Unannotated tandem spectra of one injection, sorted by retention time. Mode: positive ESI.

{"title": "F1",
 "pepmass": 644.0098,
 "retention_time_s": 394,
 "mz_values": [89.0526, 157.0612, 177.1061, 198.9757, 205.0817, 220.0369, 243.0281, 258.0011, 275.0831, 294.8456, 345.1835, 351.1783, 377.2066, 387.0981, 393.9535, 397.9347, 451.2094, 485.7716, 513.3415, 514.8734, 519.9791, 544.4628, 550.8088, 552.8899, 579.3895, 594.6970, 606.4127, 644.0135],
 "intensity_values": [89, 89, 123, 82, 116, 130, 92, 78, 75, 150, 89, 78, 133, 92, 99, 123, 78, 78, 99, 75, 75, 85, 78, 89, 89, 78, 75, 999]}

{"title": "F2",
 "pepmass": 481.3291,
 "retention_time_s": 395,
 "mz_values": [80.0257, 89.0573, 131.9723, 133.0852, 139.0937, 165.0916, 177.0876, 192.1822, 257.2489, 283.1442, 283.1749, 313.2647, 337.0725, 337.1066, 339.2972, 341.3031, 341.3253, 343.2314, 373.0119, 377.3213, 400.2766, 430.2874, 463.0794, 464.3859, 465.3674, 466.3878, 479.3182, 481.3302],
 "intensity_values": [75, 75, 65, 174, 75, 70, 68, 65, 68, 70, 146, 133, 65, 182, 237, 117, 81, 101, 65, 70, 73, 88, 65, 65, 138, 107, 65, 999]}

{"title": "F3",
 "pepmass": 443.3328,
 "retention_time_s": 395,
 "mz_values": [87.0422, 135.1184, 145.0993, 151.0785, 151.0920, 155.0185, 165.0902, 172.0319, 177.0928, 185.1388, 201.1181, 205.1246, 217.1206, 233.1852, 271.2423, 304.8895, 311.0290, 317.1905, 323.0876, 325.2766, 326.1530, 332.1299, 355.1650, 395.0014, 399.2243, 441.3130, 441.3518, 443.3371],
 "intensity_values": [33, 36, 51, 36, 42, 44, 330, 38, 33, 35, 42, 90, 54, 36, 41, 33, 36, 36, 50, 62, 38, 36, 69, 48, 35, 72, 56, 999]}

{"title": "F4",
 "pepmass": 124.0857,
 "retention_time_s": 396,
 "mz_values": [84.0546, 107.0611, 124.0862],
 "intensity_values": [26, 29, 999]}

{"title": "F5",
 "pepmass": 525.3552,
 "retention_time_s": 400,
 "mz_values": [80.0559, 85.0978, 98.0295, 106.0309, 106.0491, 115.0743, 123.0802, 133.0859, 142.0254, 146.1123, 184.0706, 192.0898, 292.2021, 327.2009, 341.3055, 342.3184, 354.2961, 355.3092, 361.1985, 381.3036, 421.2429, 421.2767, 447.1699, 509.3887, 510.4002, 515.3881, 523.3650, 525.3502],
 "intensity_values": [86, 107, 54, 99, 77, 79, 58, 90, 58, 69, 94, 62, 73, 60, 347, 129, 58, 71, 58, 79, 86, 126, 66, 122, 60, 60, 56, 999]}

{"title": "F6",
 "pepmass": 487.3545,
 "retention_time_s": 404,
 "mz_values": [98.9838, 111.1233, 135.0914, 159.0985, 176.9924, 183.0730, 188.0409, 231.1673, 257.2496, 270.2000, 286.1916, 288.0949, 300.2603, 311.8740, 313.2719, 314.2652, 315.2768, 327.2845, 328.9387, 329.0606, 411.1461, 419.1657, 429.2121, 448.9717, 449.2486, 467.4018, 485.3537, 487.3610],
 "intensity_values": [28, 39, 28, 28, 22, 33, 34, 29, 32, 24, 22, 39, 43, 24, 264, 25, 29, 26, 21, 40, 30, 22, 23, 38, 23, 43, 22, 999]}

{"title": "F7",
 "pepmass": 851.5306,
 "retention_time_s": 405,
 "mz_values": [87.0422, 119.0836, 157.0839, 226.1142, 227.1332, 231.0510, 233.0505, 264.2771, 305.0909, 377.2663, 405.0126, 455.1910, 465.3125, 493.0737, 510.4862, 528.2007, 588.4921, 626.7936, 691.0439, 705.4462, 747.4851, 805.4750, 805.5293, 816.3297, 848.5645, 849.4801, 849.5743, 851.5335],
 "intensity_values": [47, 41, 43, 36, 61, 43, 47, 88, 39, 105, 47, 47, 54, 41, 43, 41, 49, 54, 51, 47, 95, 43, 111, 39, 62, 64, 52, 999]}

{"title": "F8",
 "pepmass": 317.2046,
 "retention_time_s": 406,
 "mz_values": [98.0757, 125.1312, 149.0620, 197.0099, 203.1141, 214.1220, 216.9708, 224.9366, 237.1131, 255.2041, 255.2873, 256.1018, 261.1082, 270.2870, 283.2644, 289.9229, 293.1614, 298.1762, 308.2552, 317.2083],
 "intensity_values": [76, 76, 93, 80, 107, 83, 69, 80, 66, 66, 128, 73, 97, 142, 62, 55, 59, 69, 93, 999]}

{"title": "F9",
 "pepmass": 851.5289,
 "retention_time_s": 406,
 "mz_values": [126.0544, 138.0524, 147.0859, 185.0101, 204.0846, 224.0132, 224.0755, 255.0131, 264.2638, 264.9255, 266.8929, 289.1815, 317.2089, 415.2718, 479.2208, 511.8474, 522.2956, 547.4545, 548.2733, 721.9608, 764.4042, 805.5229, 806.5371, 830.5751, 847.5846, 847.7921, 848.4634, 851.5305],
 "intensity_values": [76, 89, 79, 72, 122, 79, 72, 89, 125, 76, 79, 95, 115, 89, 79, 76, 95, 82, 79, 82, 76, 227, 89, 85, 135, 79, 105, 999]}

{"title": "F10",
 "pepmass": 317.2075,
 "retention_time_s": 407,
 "mz_values": [98.1047, 120.9849, 126.1334, 149.0595, 176.0759, 187.0582, 212.1162, 222.8237, 237.1091, 242.1891, 256.1259, 265.1372, 278.1049, 281.1230, 283.1072, 300.2619, 315.1318, 317.2096],
 "intensity_values": [94, 55, 52, 345, 66, 52, 88, 97, 86, 44, 44, 75, 50, 77, 44, 50, 50, 999]}

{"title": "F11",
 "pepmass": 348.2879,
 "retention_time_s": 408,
 "mz_values": [90.0618, 90.9747, 97.0966, 117.0879, 124.0931, 151.1018, 154.0705, 165.0142, 264.2773, 285.1360, 304.1767, 306.9808, 309.0320, 346.3144, 348.2867],
 "intensity_values": [62, 51, 78, 65, 116, 75, 54, 78, 51, 70, 54, 89, 73, 59, 999]}

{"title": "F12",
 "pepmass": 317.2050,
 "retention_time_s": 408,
 "mz_values": [121.0743, 125.1317, 133.9695, 149.0609, 169.0882, 170.0728, 176.1136, 203.0500, 250.3082, 315.2697, 317.2081],
 "intensity_values": [54, 70, 58, 176, 67, 124, 70, 54, 54, 79, 999]}

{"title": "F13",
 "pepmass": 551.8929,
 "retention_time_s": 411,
 "mz_values": [117.0904, 140.0692, 167.0187, 175.1344, 185.9927, 186.1239, 194.1194, 204.0069, 207.0955, 215.1493, 220.9575, 233.1738, 290.0221, 302.1834, 318.0054, 325.2050, 342.2014, 345.1314, 357.1911, 389.1558, 425.2203, 429.7914, 466.3392, 477.2862, 506.3448, 543.2744, 543.8867, 549.3737],
 "intensity_values": [999, 349, 265, 241, 289, 987, 289, 373, 241, 590, 289, 349, 337, 361, 397, 265, 397, 253, 241, 277, 325, 289, 301, 289, 277, 313, 650, 301]}

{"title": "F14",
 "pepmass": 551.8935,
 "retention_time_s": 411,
 "mz_values": [97.0957, 109.1031, 117.0914, 175.1382, 186.0701, 186.1244, 195.0972, 204.1538, 204.2053, 215.1476, 232.0870, 236.1570, 244.1653, 314.0378, 342.3043, 345.2384, 383.3271, 402.3838, 448.3042, 485.1057, 487.1364, 495.1306, 495.3811, 517.3792, 518.3998, 544.3820, 549.3757, 549.7966],
 "intensity_values": [500, 371, 320, 743, 397, 999, 397, 384, 448, 448, 359, 371, 487, 384, 461, 333, 359, 346, 346, 333, 320, 359, 371, 359, 320, 346, 461, 423]}

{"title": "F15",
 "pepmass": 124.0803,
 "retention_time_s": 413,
 "mz_values": [83.0599, 84.0500, 95.0452, 100.0233, 107.0600, 108.0461, 116.9641],
 "intensity_values": [999, 346, 280, 293, 266, 413, 306]}

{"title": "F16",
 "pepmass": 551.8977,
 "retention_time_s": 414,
 "mz_values": [81.0500, 81.0693, 101.0887, 117.0921, 142.0300, 175.1261, 177.1619, 184.0733, 185.9992, 189.1671, 215.1441, 249.2318, 257.1916, 267.1240, 273.1866, 315.2740, 343.3177, 369.3325, 373.8615, 377.2835, 380.3860, 449.3092, 454.1295, 470.3763, 487.3248, 535.3750, 549.3958, 550.3050],
 "intensity_values": [373, 187, 243, 999, 532, 504, 196, 280, 215, 233, 345, 224, 187, 233, 205, 187, 233, 187, 299, 233, 290, 215, 243, 243, 187, 308, 504, 196]}

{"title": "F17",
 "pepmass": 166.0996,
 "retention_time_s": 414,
 "mz_values": [84.0420, 84.9599, 123.9612, 124.0872, 125.0692, 125.0923, 138.0478, 148.0864, 151.0101, 166.0984],
 "intensity_values": [62, 148, 59, 999, 48, 166, 72, 51, 59, 897]}

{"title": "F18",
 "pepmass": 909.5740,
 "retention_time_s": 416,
 "mz_values": [75.0427, 173.0186, 185.1007, 236.0956, 264.1768, 313.1061, 345.6870, 395.3000, 401.9153, 426.3580, 450.2976, 466.2260, 474.2585, 482.2582, 507.1560, 534.3052, 547.3495, 584.9615, 747.4977, 806.5494, 863.1696, 863.5656, 864.5618, 905.6113, 906.6279, 907.5226, 907.6030, 909.5772],
 "intensity_values": [59, 64, 55, 70, 55, 51, 51, 66, 59, 59, 53, 66, 64, 68, 64, 51, 55, 57, 84, 55, 88, 62, 97, 134, 57, 68, 55, 999]}

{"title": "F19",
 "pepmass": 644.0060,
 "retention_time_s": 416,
 "mz_values": [87.0423, 128.9504, 137.0457, 158.9649, 167.9813, 175.1315, 181.0833, 184.0630, 186.9693, 205.0845, 222.1543, 271.1097, 274.0689, 274.0930, 309.1309, 336.0878, 348.9494, 390.2144, 453.0915, 465.2494, 473.0944, 526.2658, 545.2838, 600.4025, 611.1650, 641.4388, 642.4442, 642.4817],
 "intensity_values": [454, 563, 381, 509, 345, 563, 418, 345, 400, 381, 363, 381, 381, 363, 400, 563, 473, 436, 400, 400, 345, 490, 400, 454, 473, 381, 490, 999]}

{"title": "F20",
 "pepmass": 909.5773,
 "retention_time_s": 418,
 "mz_values": [87.0386, 179.1116, 264.2703, 278.1935, 286.9854, 371.2295, 459.1609, 515.1538, 519.2621, 541.1567, 545.3228, 586.8501, 631.6228, 670.3550, 734.9406, 739.3441, 806.5310, 825.4894, 827.2084, 830.0603, 863.5682, 864.5663, 869.3162, 905.9789, 906.5891, 906.6423, 907.6268, 909.5750],
 "intensity_values": [54, 46, 172, 41, 38, 38, 40, 41, 41, 69, 40, 48, 93, 49, 45, 41, 43, 41, 49, 46, 102, 54, 35, 43, 51, 62, 77, 999]}

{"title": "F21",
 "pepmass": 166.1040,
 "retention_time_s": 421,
 "mz_values": [84.0441, 84.9602, 107.0595, 120.0773, 124.0857, 125.0824, 136.0051, 148.0872, 161.9428],
 "intensity_values": [97, 141, 97, 59, 999, 141, 61, 87, 79]}

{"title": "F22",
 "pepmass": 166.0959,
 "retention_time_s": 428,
 "mz_values": [84.9592, 107.0618, 124.0861, 125.0323, 125.0699, 125.0919, 149.0672, 166.0970],
 "intensity_values": [94, 75, 664, 65, 123, 78, 27, 999]}

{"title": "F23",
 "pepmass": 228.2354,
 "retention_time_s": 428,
 "mz_values": [83.0868, 84.0792, 90.9773, 93.0674, 124.0603, 144.1386, 149.0821, 153.0907, 177.0039, 181.9518, 185.1061, 213.1250],
 "intensity_values": [447, 276, 999, 302, 237, 355, 263, 342, 408, 263, 263, 250]}

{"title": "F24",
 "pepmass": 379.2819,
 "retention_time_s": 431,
 "mz_values": [125.1416, 151.0340, 151.0975, 152.0644, 159.0047, 177.1083, 201.1651, 216.0256, 220.0663, 223.0871, 251.0961, 314.1974, 332.1420, 335.2758, 359.0994, 360.3436, 365.1701, 370.7106, 376.3201, 377.1972, 377.3499, 379.2811],
 "intensity_values": [80, 77, 64, 64, 70, 80, 77, 51, 67, 70, 61, 106, 80, 80, 67, 77, 67, 70, 51, 64, 93, 999]}

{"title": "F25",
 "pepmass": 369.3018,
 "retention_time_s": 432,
 "mz_values": [96.9199, 113.0186, 153.0374, 169.0889, 171.1044, 179.0641, 179.1396, 221.9394, 237.1142, 247.9430, 252.9383, 261.2656, 270.2001, 310.2680, 322.0568, 351.2191, 351.2872, 352.2825, 354.9279, 365.8216, 367.1467, 367.1893, 367.2592],
 "intensity_values": [440, 579, 579, 360, 599, 360, 500, 360, 639, 360, 360, 559, 360, 819, 320, 400, 999, 380, 599, 320, 480, 340, 340]}

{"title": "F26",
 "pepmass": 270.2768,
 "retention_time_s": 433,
 "mz_values": [82.0262, 125.1277, 200.0917, 200.9721, 228.2297, 230.1370, 231.1232, 231.1566, 242.0570, 270.2769],
 "intensity_values": [49, 49, 62, 49, 103, 81, 60, 73, 49, 999]}

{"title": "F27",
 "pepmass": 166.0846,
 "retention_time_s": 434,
 "mz_values": [107.0613, 124.0862, 125.0748, 148.0605],
 "intensity_values": [88, 999, 119, 44]}

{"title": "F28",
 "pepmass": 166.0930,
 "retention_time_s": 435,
 "mz_values": [84.0460, 124.0867, 125.0840, 125.9823, 148.0764, 148.9061, 149.0882, 166.0966],
 "intensity_values": [52, 999, 132, 46, 46, 48, 78, 988]}

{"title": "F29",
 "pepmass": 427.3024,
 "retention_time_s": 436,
 "mz_values": [109.0987, 123.1157, 128.0547, 131.0344, 133.0819, 136.0714, 149.0974, 151.0805, 159.0789, 161.1045, 189.1625, 190.0176, 227.1805, 237.1106, 262.1344, 269.2744, 285.2441, 287.1924, 297.0411, 303.0699, 317.2800, 382.3601, 395.3709, 413.3752, 425.2233, 425.2924, 425.3531, 427.3047],
 "intensity_values": [86, 89, 68, 80, 52, 74, 114, 83, 77, 59, 68, 65, 74, 77, 99, 96, 108, 65, 52, 62, 49, 74, 62, 68, 62, 108, 136, 999]}

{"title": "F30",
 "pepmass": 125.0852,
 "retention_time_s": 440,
 "mz_values": [84.9608, 107.0643],
 "intensity_values": [999, 879]}

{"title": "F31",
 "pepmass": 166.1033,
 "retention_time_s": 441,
 "mz_values": [80.9513, 81.0418, 83.0593, 108.0075, 124.0864, 125.0185, 125.0651, 125.0955, 125.9879, 135.9676, 148.0840, 150.0909],
 "intensity_values": [69, 43, 175, 49, 999, 69, 112, 98, 79, 41, 67, 71]}

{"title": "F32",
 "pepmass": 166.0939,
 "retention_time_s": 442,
 "mz_values": [124.0856, 125.0670, 125.0845, 129.0731, 148.0877, 149.0854, 166.0971],
 "intensity_values": [969, 110, 75, 65, 47, 104, 999]}

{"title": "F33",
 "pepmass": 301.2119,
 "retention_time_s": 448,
 "mz_values": [82.0722, 83.0476, 83.0878, 86.1019, 96.0888, 103.0748, 109.1022, 118.0931, 123.1150, 131.1082, 140.1161, 175.9617, 177.1594, 178.1656, 210.1960, 222.2299, 233.0938, 240.2418, 241.2421, 242.2424, 257.2469, 258.2511, 259.2623, 276.2654, 277.2607, 295.0385, 299.2878, 301.2119],
 "intensity_values": [8, 8, 13, 11, 13, 11, 13, 9, 11, 9, 9, 11, 9, 9, 10, 14, 8, 32, 14, 8, 33, 119, 23, 26, 15, 10, 12, 999]}

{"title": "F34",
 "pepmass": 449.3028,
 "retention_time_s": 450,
 "mz_values": [133.0889, 138.1246, 140.0676, 141.1301, 148.0148, 149.0952, 165.0954, 177.1098, 178.0527, 181.0944, 187.0371, 190.0187, 249.1174, 270.9243, 299.2397, 300.8082, 323.1377, 349.1627, 399.3223, 403.9974, 413.3527, 430.3320, 430.3833, 446.2797, 447.2139, 447.2683, 447.2953, 449.3023],
 "intensity_values": [48, 74, 60, 63, 48, 60, 45, 47, 112, 54, 52, 74, 39, 52, 45, 47, 50, 39, 56, 43, 54, 37, 48, 95, 47, 54, 93, 999]}

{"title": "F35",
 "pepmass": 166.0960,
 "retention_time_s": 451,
 "mz_values": [82.0599, 83.0581, 97.0752, 107.0548, 124.0867, 125.0740, 148.0847, 166.0976],
 "intensity_values": [58, 65, 56, 49, 999, 139, 130, 704]}

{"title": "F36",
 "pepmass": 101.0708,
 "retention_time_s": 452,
 "mz_values": [83.0837, 98.0073, 101.0694],
 "intensity_values": [65, 83, 999]}

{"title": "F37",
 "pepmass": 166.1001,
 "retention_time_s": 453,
 "mz_values": [80.0483, 83.0577, 107.0587, 124.0854, 125.0606, 125.0868, 136.1024, 148.0848, 162.0085, 166.0981],
 "intensity_values": [49, 47, 84, 907, 69, 82, 63, 127, 45, 999]}

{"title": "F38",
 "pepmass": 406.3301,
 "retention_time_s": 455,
 "mz_values": [101.0727, 195.0790, 200.9771, 254.8320, 258.8234, 294.1292, 338.1149, 339.1503, 339.1815, 360.3178, 382.2281, 397.1638, 404.1866, 404.3149, 406.3248],
 "intensity_values": [45, 48, 63, 53, 61, 71, 74, 55, 42, 196, 119, 79, 45, 122, 999]}

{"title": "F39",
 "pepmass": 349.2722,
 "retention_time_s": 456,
 "mz_values": [221.1112, 224.1277, 309.9700, 313.1967, 347.1591, 347.2993, 349.2704],
 "intensity_values": [42, 31, 70, 42, 31, 42, 999]}

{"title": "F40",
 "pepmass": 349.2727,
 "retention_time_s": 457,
 "mz_values": [132.9906, 135.0022, 157.1213, 193.0803, 196.0891, 208.1345, 209.1942, 211.0509, 257.1507, 295.1831, 313.1736, 349.2704],
 "intensity_values": [46, 51, 72, 43, 68, 77, 104, 65, 60, 46, 43, 999]}

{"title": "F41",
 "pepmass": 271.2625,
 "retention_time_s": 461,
 "mz_values": [86.1059, 87.1040, 99.1149, 103.0736, 104.0852, 111.1153, 113.0917, 117.0790, 121.1022, 125.0933, 139.0881, 149.0678, 163.1451, 171.1407, 173.0732, 177.1573, 181.1403, 184.8873, 185.1521, 196.1795, 199.1668, 201.1796, 219.1980, 228.0855, 229.2163, 230.1186, 235.2426, 255.1190],
 "intensity_values": [446, 489, 404, 446, 446, 914, 532, 446, 425, 467, 701, 489, 956, 467, 383, 467, 404, 999, 553, 532, 467, 510, 532, 574, 489, 574, 616, 404]}

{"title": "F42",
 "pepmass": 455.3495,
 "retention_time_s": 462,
 "mz_values": [98.9860, 121.1012, 139.1187, 149.0945, 155.0096, 168.0354, 183.1026, 195.0952, 226.1673, 237.1145, 239.0864, 265.1946, 271.2147, 273.1069, 277.1606, 277.2054, 292.2987, 295.1492, 313.2738, 374.3916, 395.1745, 413.2965, 449.1422, 452.4103, 453.1879, 453.3109, 453.3548, 455.3488],
 "intensity_values": [95, 82, 102, 102, 82, 89, 62, 62, 76, 158, 82, 69, 92, 69, 66, 85, 72, 66, 155, 69, 108, 128, 66, 76, 89, 95, 105, 999]}

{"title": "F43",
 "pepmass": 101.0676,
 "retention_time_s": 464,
 "mz_values": [83.0852, 98.0073, 101.0707],
 "intensity_values": [151, 54, 999]}

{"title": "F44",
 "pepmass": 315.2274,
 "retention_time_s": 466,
 "mz_values": [75.0429, 90.9757, 97.0981, 105.0298, 123.0858, 137.0312, 149.0599, 150.0602, 176.1296, 193.0480, 195.0290, 197.1982, 239.2310, 245.1698, 254.2528, 257.0639, 271.2498, 272.2126, 272.2673, 273.1822, 273.2687, 279.1562, 290.2778, 291.2691, 299.0811, 313.1178, 313.1718, 315.2278],
 "intensity_values": [12, 12, 13, 14, 26, 15, 45, 14, 16, 11, 14, 12, 12, 12, 45, 12, 24, 16, 138, 12, 24, 12, 25, 17, 14, 14, 11, 999]}

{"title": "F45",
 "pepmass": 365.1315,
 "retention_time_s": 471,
 "mz_values": [98.0603, 99.1137, 111.0804, 149.0214, 158.9669, 181.1280, 184.8479, 189.0954, 231.1262, 252.8809, 325.1706, 327.7843, 363.0967, 363.1484, 363.1814, 363.2469, 363.2839, 365.1364],
 "intensity_values": [85, 51, 51, 56, 127, 36, 45, 47, 38, 47, 53, 36, 47, 102, 89, 38, 102, 999]}

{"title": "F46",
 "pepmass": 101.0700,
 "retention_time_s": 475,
 "mz_values": [100.1118, 101.0707, 101.1075],
 "intensity_values": [203, 999, 48]}

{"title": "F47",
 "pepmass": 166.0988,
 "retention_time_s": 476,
 "mz_values": [84.0431, 120.0669, 124.0856, 125.0749, 148.0856, 149.0892, 166.0972],
 "intensity_values": [105, 29, 722, 98, 77, 43, 999]}

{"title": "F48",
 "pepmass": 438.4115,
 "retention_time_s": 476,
 "mz_values": [123.0380, 127.1489, 133.0854, 147.1124, 149.1359, 151.1239, 175.1158, 195.0972, 209.0793, 219.1367, 265.1068, 286.0027, 289.1780, 303.1993, 306.9326, 310.2431, 319.1615, 323.2682, 351.1649, 362.3361, 366.3114, 380.1396, 380.3444, 390.3321, 412.6912, 422.4012, 436.2240, 438.4114],
 "intensity_values": [52, 50, 66, 55, 52, 55, 60, 47, 63, 134, 89, 52, 47, 52, 63, 76, 47, 47, 79, 52, 50, 47, 47, 50, 110, 102, 47, 999]}

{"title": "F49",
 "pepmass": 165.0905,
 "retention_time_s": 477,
 "mz_values": [107.0612, 121.0634, 124.0860, 125.0741, 148.0868, 149.0916, 165.0869],
 "intensity_values": [128, 92, 999, 176, 245, 95, 257]}

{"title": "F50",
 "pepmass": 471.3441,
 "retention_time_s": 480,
 "mz_values": [87.9747, 90.9770, 104.0062, 109.1007, 111.1173, 140.0681, 145.1012, 148.0056, 158.0853, 164.9218, 195.0541, 205.0993, 209.0762, 265.2684, 403.2453, 429.1291, 429.1730, 431.1982, 468.3509, 469.2234, 469.2856, 469.3641, 471.3430],
 "intensity_values": [48, 37, 45, 40, 41, 67, 46, 40, 51, 37, 43, 41, 37, 37, 37, 38, 102, 41, 108, 52, 46, 858, 999]}

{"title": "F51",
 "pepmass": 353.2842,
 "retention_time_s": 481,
 "mz_values": [131.0876, 169.0330, 172.0813, 187.1216, 209.0863, 237.1083, 247.1292, 331.3110, 335.1489, 351.1116, 351.1480, 351.1779, 351.2501, 351.2869, 353.2845],
 "intensity_values": [45, 42, 42, 56, 61, 69, 45, 64, 73, 42, 83, 78, 59, 999, 877]}

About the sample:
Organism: Homo sapiens
Acquired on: impact
Clinical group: healthy
Method: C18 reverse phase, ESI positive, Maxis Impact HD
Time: day 24
Extract: ethanol-water (9:1)
Material: feces
Study: Malawi Legume Study
